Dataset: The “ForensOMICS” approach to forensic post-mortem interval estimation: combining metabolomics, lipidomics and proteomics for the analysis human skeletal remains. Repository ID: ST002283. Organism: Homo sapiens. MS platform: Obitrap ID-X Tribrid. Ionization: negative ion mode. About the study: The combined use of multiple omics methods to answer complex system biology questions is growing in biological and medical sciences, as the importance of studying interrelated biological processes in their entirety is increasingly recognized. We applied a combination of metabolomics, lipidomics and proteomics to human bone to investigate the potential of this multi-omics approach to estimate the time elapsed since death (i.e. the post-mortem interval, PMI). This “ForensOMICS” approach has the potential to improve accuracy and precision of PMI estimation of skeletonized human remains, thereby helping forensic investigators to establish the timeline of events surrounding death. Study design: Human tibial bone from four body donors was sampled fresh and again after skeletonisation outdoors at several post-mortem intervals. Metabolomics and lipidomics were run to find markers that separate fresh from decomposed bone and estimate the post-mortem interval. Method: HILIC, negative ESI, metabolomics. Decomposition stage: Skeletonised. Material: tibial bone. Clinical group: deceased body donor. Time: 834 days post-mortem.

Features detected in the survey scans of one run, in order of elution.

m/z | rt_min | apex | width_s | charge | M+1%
468.968 | 1.72 | 4.8e4 | 5 | - | -
470.260 | 1.73 | 1.3e5 | 5 | - | -
427.217 | 1.73 | 1.1e5 | 6 | - | -
562.954 | 1.73 | 1.1e5 | 10 | - | -
367.196 | 1.73 | 1.0e5 | 12 | - | -
482.260 | 1.73 | 1.0e5 | 6 | - | -
472.275 | 1.73 | 1.0e5 | 9 | - | -
409.207 | 1.73 | 7.8e4 | 5 | - | -
472.219 | 1.73 | 7.8e4 | 5 | - | -
443.227 | 1.73 | 6.8e4 | 5 | - | -
384.223 | 1.73 | 6.5e4 | 6 | - | -
412.254 | 1.73 | 6.0e4 | 5 | - | -
418.192 | 1.73 | 5.7e4 | 5 | - | -
803.067 | 1.73 | 5.6e4 | 5 | - | -
537.301 | 1.73 | 5.3e4 | 11 | - | -
399.222 | 1.74 | 1.1e5 | 12 | - | -
379.196 | 1.74 | 4.8e4 | 6 | - | -
423.143 | 1.74 | 3.6e4 | 5 | - | -
679.462 | 1.75 | 1.9e5 | 5 | 1 | 36
518.279 | 1.75 | 1.9e5 | 6 | - | -
385.207 | 1.75 | 9.9e4 | 9 | - | -
517.281 | 1.75 | 5.9e4 | 6 | - | -
578.259 | 1.75 | 5.0e4 | 9 | - | -
441.233 | 1.75 | 4.3e4 | 10 | - | -
535.287 | 1.75 | 3.8e4 | 9 | - | -
489.321 | 1.76 | 9.2e4 | 10 | - | -
611.344 | 1.76 | 5.7e4 | 2 | - | -
408.223 | 1.76 | 5.5e4 | 9 | - | -
682.378 | 1.76 | 4.3e4 | 5 | - | -
540.276 | 1.76 | 4.0e4 | 5 | - | -
523.252 | 1.77 | 1.7e5 | 15 | - | -
395.191 | 1.77 | 7.9e4 | 8 | - | -
365.181 | 1.77 | 5.5e4 | 12 | - | -
355.233 | 1.77 | 5.0e4 | 9 | - | -
457.227 | 1.77 | 4.9e4 | 6 | - | -
371.228 | 1.77 | 4.6e4 | 7 | - | -
503.190 | 1.78 | 9.8e4 | 10 | - | -
454.265 | 1.78 | 8.0e4 | 13 | - | -
357.212 | 1.78 | 6.1e4 | 4 | - | -
536.299 | 1.78 | 5.2e4 | 5 | - | -
425.237 | 1.78 | 4.3e4 | 10 | - | -
465.246 | 1.78 | 4.0e4 | 5 | - | -
507.096 | 1.78 | 3.8e4 | 5 | - | -
576.970 | 1.78 | 3.5e4 | 6 | - | -
369.212 | 1.79 | 1.6e5 | 12 | - | -
355.197 | 1.79 | 1.5e5 | 12 | - | -
422.280 | 1.79 | 1.3e5 | 15 | - | -
383.228 | 1.79 | 1.0e5 | 10 | - | -
564.243 | 1.79 | 7.9e4 | 6 | - | -
667.372 | 1.79 | 7.6e4 | 6 | - | -
625.329 | 1.79 | 7.2e4 | 9 | - | -
535.018 | 1.79 | 6.3e4 | 10 | - | -
551.317 | 1.79 | 5.8e4 | 7 | - | -
506.288 | 1.79 | 5.6e4 | 4 | - | -
357.243 | 1.79 | 5.6e4 | 10 | - | -
442.265 | 1.79 | 5.4e4 | 10 | - | -
597.335 | 1.79 | 5.0e4 | 4 | - | -
377.181 | 1.79 | 4.6e4 | 9 | - | -
552.309 | 1.80 | 1.3e5 | 6 | - | -
568.304 | 1.80 | 1.3e5 | 8 | - | -
474.274 | 1.80 | 1.0e5 | 15 | - | -
610.351 | 1.80 | 9.9e4 | 6 | - | -
501.113 | 1.80 | 7.9e4 | 7 | - | -
473.289 | 1.80 | 7.8e4 | 4 | - | -
444.280 | 1.80 | 6.5e4 | 8 | - | -
607.455 | 1.80 | 6.1e4 | 6 | - | -
462.328 | 1.80 | 5.9e4 | 9 | - | -
540.308 | 1.80 | 5.7e4 | 4 | - | -
498.291 | 1.80 | 5.3e4 | 9 | - | -
431.227 | 1.80 | 5.3e4 | 8 | - | -
534.203 | 1.80 | 5.3e4 | 7 | - | -
665.065 | 1.80 | 4.6e4 | 7 | - | -
488.270 | 1.80 | 3.7e4 | 5 | - | -
375.272 | 1.81 | 8.8e4 | 15 | - | -
395.227 | 1.81 | 8.4e4 | 9 | - | -
582.356 | 1.81 | 7.0e4 | 5 | - | -
649.380 | 1.81 | 4.9e4 | 7 | - | -
503.302 | 1.81 | 4.9e4 | 5 | - | -
429.269 | 1.81 | 4.3e4 | 7 | - | -
405.225 | 1.81 | 3.9e4 | 5 | - | -
520.908 | 1.82 | 1.8e5 | 10 | - | -
651.103 | 1.82 | 9.6e4 | 5 | - | -
653.358 | 1.82 | 9.0e4 | 12 | - | -
639.341 | 1.82 | 8.9e4 | 7 | - | -
565.332 | 1.82 | 8.5e4 | 6 | - | -
549.196 | 1.82 | 7.6e4 | 11 | - | -
531.104 | 1.82 | 7.0e4 | 7 | - | -
413.238 | 1.82 | 6.6e4 | 8 | - | -
623.343 | 1.82 | 6.0e4 | 6 | - | -
445.185 | 1.82 | 5.9e4 | 10 | - | -
425.274 | 1.82 | 5.7e4 | 6 | - | -
528.301 | 1.82 | 4.8e4 | 7 | - | -
487.270 | 1.82 | 4.7e4 | 8 | - | -
464.327 | 1.82 | 4.2e4 | 10 | - | -
468.280 | 1.82 | 4.0e4 | 11 | - | -
596.335 | 1.83 | 1.7e5 | 6 | - | -
440.995 | 1.83 | 1.6e5 | 7 | - | -
433.126 | 1.83 | 1.3e5 | 7 | - | -
606.290 | 1.83 | 1.2e5 | 7 | - | -
397.243 | 1.83 | 1.2e5 | 9 | - | -
583.115 | 1.83 | 1.2e5 | 5 | - | -
415.254 | 1.83 | 1.0e5 | 9 | - | -
670.411 | 1.83 | 9.5e4 | 9 | 1 | 59
681.387 | 1.83 | 8.7e4 | 4 | - | -
369.248 | 1.83 | 8.7e4 | 7 | - | -
596.371 | 1.83 | 8.4e4 | 6 | - | -
395.128 | 1.83 | 8.2e4 | 5 | - | -
443.285 | 1.83 | 8.1e4 | 5 | - | -
563.317 | 1.83 | 7.7e4 | 6 | - | -
643.440 | 1.83 | 7.6e4 | 9 | - | -
427.254 | 1.83 | 7.5e4 | 9 | - | -
568.340 | 1.83 | 7.2e4 | 7 | - | -
656.882 | 1.83 | 7.0e4 | 10 | - | -
608.337 | 1.83 | 7.0e4 | 6 | - | -
585.359 | 1.83 | 6.3e4 | 4 | - | -
477.232 | 1.83 | 5.2e4 | 5 | - | -
527.318 | 1.83 | 5.2e4 | 8 | - | -
650.380 | 1.83 | 5.2e4 | 4 | - | -
424.254 | 1.83 | 5.0e4 | 6 | - | -
491.337 | 1.83 | 4.9e4 | 4 | - | -
400.116 | 1.83 | 4.9e4 | 5 | - | -
594.356 | 1.83 | 4.8e4 | 4 | - | -
534.319 | 1.83 | 4.8e4 | 5 | - | -
542.318 | 1.83 | 4.7e4 | 9 | - | -
719.089 | 1.83 | 4.7e4 | 4 | - | -
695.439 | 1.83 | 4.7e4 | 7 | - | -
548.335 | 1.83 | 4.3e4 | 5 | - | -
567.279 | 1.83 | 4.2e4 | 9 | - | -
533.105 | 1.83 | 4.1e4 | 7 | - | -
536.366 | 1.83 | 4.1e4 | 9 | - | -
553.264 | 1.84 | 2.1e5 | 9 | 1 | 31
669.380 | 1.84 | 9.9e4 | 8 | - | -
566.325 | 1.84 | 7.2e4 | 8 | - | -
660.262 | 1.84 | 7.0e4 | 6 | - | -
463.115 | 1.84 | 6.9e4 | 6 | - | -
375.143 | 1.84 | 6.0e4 | 7 | - | -
429.233 | 1.84 | 5.7e4 | 9 | - | -
445.243 | 1.84 | 5.5e4 | 5 | - | -
599.089 | 1.84 | 5.4e4 | 6 | - | -
443.248 | 1.84 | 5.4e4 | 9 | - | -
423.221 | 1.84 | 4.9e4 | 9 | - | -
496.276 | 1.84 | 4.8e4 | 6 | - | -
397.280 | 1.84 | 4.6e4 | 7 | - | -
475.195 | 1.84 | 4.0e4 | 8 | - | -
512.306 | 1.84 | 3.9e4 | 4 | - | -
372.212 | 1.84 | 3.9e4 | 5 | - | -
619.403 | 1.84 | 3.5e4 | 4 | - | -
507.258 | 1.85 | 2.0e5 | 7 | 1 | 28
487.001 | 1.85 | 1.4e5 | 6 | - | -
400.907 | 1.85 | 1.3e5 | 10 | 3 | 53
604.869 | 1.85 | 1.1e5 | 10 | - | -
500.307 | 1.85 | 8.8e4 | 6 | - | -
559.021 | 1.85 | 8.4e4 | 7 | - | -
387.259 | 1.85 | 7.8e4 | 7 | - | -
383.240 | 1.85 | 7.7e4 | 7 | - | -
493.316 | 1.85 | 7.4e4 | 14 | - | -
517.316 | 1.85 | 6.2e4 | 10 | - | -
681.423 | 1.85 | 4.9e4 | 7 | - | -
489.266 | 1.85 | 4.5e4 | 5 | - | -
358.196 | 1.85 | 3.9e4 | 9 | - | -
533.200 | 1.86 | 2.0e5 | 9 | - | -
593.278 | 1.86 | 1.9e5 | 9 | - | -
468.894 | 1.86 | 1.8e5 | 9 | - | -
536.881 | 1.86 | 1.6e5 | 10 | - | -
463.325 | 1.86 | 1.5e5 | 12 | - | -
582.319 | 1.86 | 1.2e5 | 8 | - | -
378.916 | 1.86 | 9.3e4 | 10 | - | -
373.043 | 1.86 | 8.7e4 | 4 | - | -
624.367 | 1.86 | 7.0e4 | 8 | - | -
611.352 | 1.86 | 5.2e4 | 3 | - | -
695.403 | 1.86 | 4.3e4 | 5 | - | -
612.950 | 1.86 | 3.8e4 | 6 | - | -
672.855 | 1.87 | 6.6e4 | 9 | - | -
484.868 | 1.87 | 5.5e4 | 7 | - | -
417.216 | 1.88 | 6.2e4 | 3 | - | -
688.830 | 1.88 | 5.2e4 | 7 | - | -
455.283 | 1.88 | 4.9e4 | 6 | - | -
588.895 | 1.89 | 1.4e5 | 9 | - | -
552.855 | 1.89 | 5.3e4 | 6 | - | -
724.869 | 1.89 | 4.8e4 | 7 | - | -
446.903 | 1.90 | 5.8e4 | 10 | - | -
361.164 | 1.90 | 5.5e4 | 9 | - | -
510.286 | 1.90 | 3.9e4 | 7 | - | -
740.843 | 1.90 | 3.7e4 | 3 | - | -
420.281 | 1.91 | 1.2e5 | 15 | - | -
441.250 | 1.91 | 1.1e5 | 10 | - | -
409.144 | 1.91 | 8.3e4 | 6 | - | -
477.131 | 1.91 | 7.9e4 | 7 | - | -
535.363 | 1.91 | 7.0e4 | 10 | - | -
613.335 | 1.91 | 5.5e4 | 7 | - | -
514.891 | 1.91 | 5.3e4 | 11 | - | -
455.248 | 1.91 | 4.2e4 | 13 | - | -
665.118 | 1.92 | 9.8e4 | 4 | - | -
485.276 | 1.92 | 9.4e4 | 10 | - | -
733.106 | 1.92 | 9.0e4 | 4 | - | -
651.373 | 1.92 | 6.0e4 | 5 | - | -
681.092 | 1.92 | 4.0e4 | 5 | - | -
529.144 | 1.93 | 1.7e5 | 7 | 1 | 32
597.131 | 1.93 | 1.1e5 | 6 | 1 | 23
624.319 | 1.93 | 8.0e4 | 4 | - | -
